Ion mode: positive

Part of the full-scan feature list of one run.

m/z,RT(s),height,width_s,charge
141.958,739,4.1e1,8,-
379.308,739,6.1e1,12,-
401.293,739,4.2e1,11,-
401.286,740,3.8e1,5,-
141.985,740,3.3e1,7,-
423.337,741,3.7e1,3,-
512.412,741,2.9e1,10,-
335.279,742,4.5e1,17,-
396.331,743,4.8e1,6,-
277.180,743,4.0e1,6,-
158.965,745,8.4e1,5,1
149.954,746,4.4e1,5,-
279.155,746,3.9e1,7,-
141.983,747,3.4e1,3,-
140.995,747,4.0e1,11,-
154.968,747,3.0e1,9,-
184.987,748,6.4e1,17,-
149.956,748,5.6e1,22,-
542.425,748,3.0e1,11,-
454.374,748,4.3e1,19,-
223.988,748,3.3e1,10,-
556.444,749,4.3e1,18,-
143.962,751,3.8e1,33,-
468.390,751,3.6e1,12,-
205.087,754,3.8e1,19,-
366.327,754,3.6e1,7,-
366.320,754,3.4e1,4,-
440.355,755,6.4e1,8,-
600.462,755,3.5e1,15,-
572.436,755,3.5e1,10,-
182.969,756,6.4e1,6,-
396.340,756,4.4e1,11,-
165.986,757,3.3e1,13,-
644.491,757,2.9e1,4,-
158.965,757,7.4e1,9,-
101.071,758,4.2e1,85,-
140.994,760,4.0e1,9,-
151.955,760,3.3e1,7,-
468.386,760,4.4e1,9,-
556.449,761,4.6e1,4,-
141.959,761,3.9e1,6,-
223.987,761,3.4e1,4,-
279.162,762,5.3e1,12,-
130.010,762,4.7e1,21,-
153.952,762,3.2e1,21,-
410.349,763,4.1e1,3,-
113.017,763,3.2e1,27,-
512.415,764,5.1e1,15,-
366.325,764,3.5e1,8,-
301.143,765,3.4e1,14,-
141.960,766,4.9e1,5,-
468.392,766,4.7e1,8,-
151.950,766,3.2e1,7,-
572.443,767,3.5e1,10,-
498.402,767,3.4e1,11,-
140.996,767,3.2e1,6,-
205.086,767,4.2e1,6,-
380.333,768,3.3e1,3,-
158.964,769,7.2e1,23,-
556.451,769,4.4e1,5,-
335.276,772,3.2e1,8,-
139.989,772,8.4e1,58,-
468.385,772,5.0e1,7,-
141.961,772,4.6e1,4,-
556.440,772,4.2e1,8,-
149.955,773,6.9e1,15,-
424.362,773,3.8e1,14,-
151.953,773,3.8e1,15,-
379.309,773,3.1e1,5,-
600.456,773,3.0e1,8,-
186.972,773,6.5e1,5,-
151.950,773,3.5e1,5,-
103.506,773,3.1e1,29,-
528.414,774,5.2e1,20,1
141.987,774,3.8e1,21,-
153.956,774,3.3e1,9,-
396.350,774,5.2e1,5,-
182.965,775,6.3e1,9,-
396.343,775,4.7e1,5,-
141.962,776,4.8e1,5,-
572.445,776,3.2e1,4,-
512.410,777,5.7e1,17,-
113.016,777,3.1e1,15,-
228.237,777,3.0e1,7,-
614.491,777,2.9e1,6,-
182.969,778,7.1e1,3,-
424.367,779,4.9e1,6,-
394.346,779,3.3e1,4,-
102.508,780,5.7e1,172,-
130.011,780,4.0e1,6,-
468.385,781,5.5e1,6,-
113.966,781,4.6e1,32,-
153.953,781,3.2e1,5,-
512.419,781,4.2e1,7,-
484.382,782,5.0e1,8,-
154.977,782,4.7e1,5,-
140.999,782,4.2e1,6,-
396.350,783,5.0e1,10,-
614.480,783,4.3e1,3,-
141.958,784,4.1e1,8,-
570.458,784,3.6e1,5,-
394.346,784,3.4e1,4,-
556.432,784,3.3e1,5,-
228.231,784,2.9e1,6,-
335.282,785,3.6e1,12,-
498.408,785,3.1e1,5,-
149.025,786,4.7e1,38,-
468.383,786,3.9e1,5,-
422.369,786,3.5e1,5,-
394.349,786,3.3e1,15,-
484.390,787,5.3e1,7,-
130.010,788,3.5e1,25,-
556.440,789,3.4e1,4,-
140.994,790,4.0e1,7,-
542.431,790,2.8e1,10,-
141.982,791,5.4e1,9,-
454.374,791,4.3e1,9,-
154.967,791,2.8e1,7,-
484.394,791,5.6e1,6,-
366.322,791,3.6e1,6,-
103.507,792,4.1e1,53,-
369.120,792,3.0e1,6,-
165.988,792,4.3e1,28,-
526.435,794,3.9e1,7,-
158.964,795,4.8e1,14,-
614.486,795,4.1e1,21,-
137.966,795,2.9e1,19,-
498.404,796,3.1e1,8,-
380.326,796,2.9e1,13,-
102.129,796,3.0e1,20,-
422.376,797,3.0e1,6,-
440.359,797,5.4e1,11,-
165.987,799,3.6e1,4,-
482.409,799,3.2e1,4,-
556.439,799,3.2e1,15,-
149.955,800,6.9e1,29,-
156.991,800,3.5e1,23,-
102.129,801,3.0e1,8,-
335.281,801,3.0e1,5,-
186.974,801,4.9e1,3,-
454.388,801,3.5e1,5,-
572.439,801,3.4e1,12,1
165.991,801,3.0e1,5,-
184.987,802,1.0e2,51,-
154.970,802,3.9e1,12,-
113.966,803,3.7e1,45,-
424.368,803,5.0e1,8,-
526.436,804,4.6e1,5,-
468.387,804,4.3e1,13,-
335.277,804,3.3e1,9,-
528.416,804,4.8e1,11,-
141.961,804,4.5e1,14,-
329.163,804,3.4e1,4,-
125.966,805,2.9e1,5,-
526.427,806,4.3e1,4,-
182.965,807,8.6e1,17,-
484.386,807,6.9e1,22,-
482.411,807,3.8e1,4,-
746.566,807,4.2e1,12,-
158.961,808,4.5e1,3,-
141.986,808,4.9e1,7,-
223.988,810,5.7e1,7,-
158.967,810,4.3e1,4,-
790.589,810,3.9e1,8,1
143.961,811,5.6e1,15,-
410.361,812,6.9e1,34,-
834.619,812,4.7e1,6,1
422.375,812,4.4e1,20,-
329.166,812,4.3e1,3,-
512.414,812,4.4e1,5,-
498.409,813,3.2e1,4,-
100.012,813,2.8e1,26,-
223.992,813,5.5e1,4,-
410.359,814,7.2e1,8,-
153.953,814,3.6e1,4,-
878.652,814,2.9e1,7,-
454.381,815,3.5e1,2,-
498.401,816,3.6e1,3,-
639.278,816,4.1e1,11,-
186.983,817,6.1e1,10,-
366.324,817,3.9e1,6,-
158.003,817,4.5e1,8,-
408.364,817,3.9e1,17,-
878.639,817,3.5e1,11,1
484.391,818,7.6e1,13,-
158.966,818,4.1e1,3,-
153.958,819,4.5e1,3,-
468.384,819,3.7e1,6,-
403.234,819,1.1e2,13,1
329.162,819,6.0e1,14,-
137.968,819,3.0e1,9,-
425.215,820,5.4e1,7,-
747.567,820,3.2e1,5,-
436.393,820,4.4e1,21,-
600.468,820,3.0e1,5,-
526.427,821,5.4e1,5,-
747.574,821,3.4e1,13,-
398.382,821,3.3e1,7,-
513.449,821,3.2e1,7,-
153.955,822,3.7e1,4,-
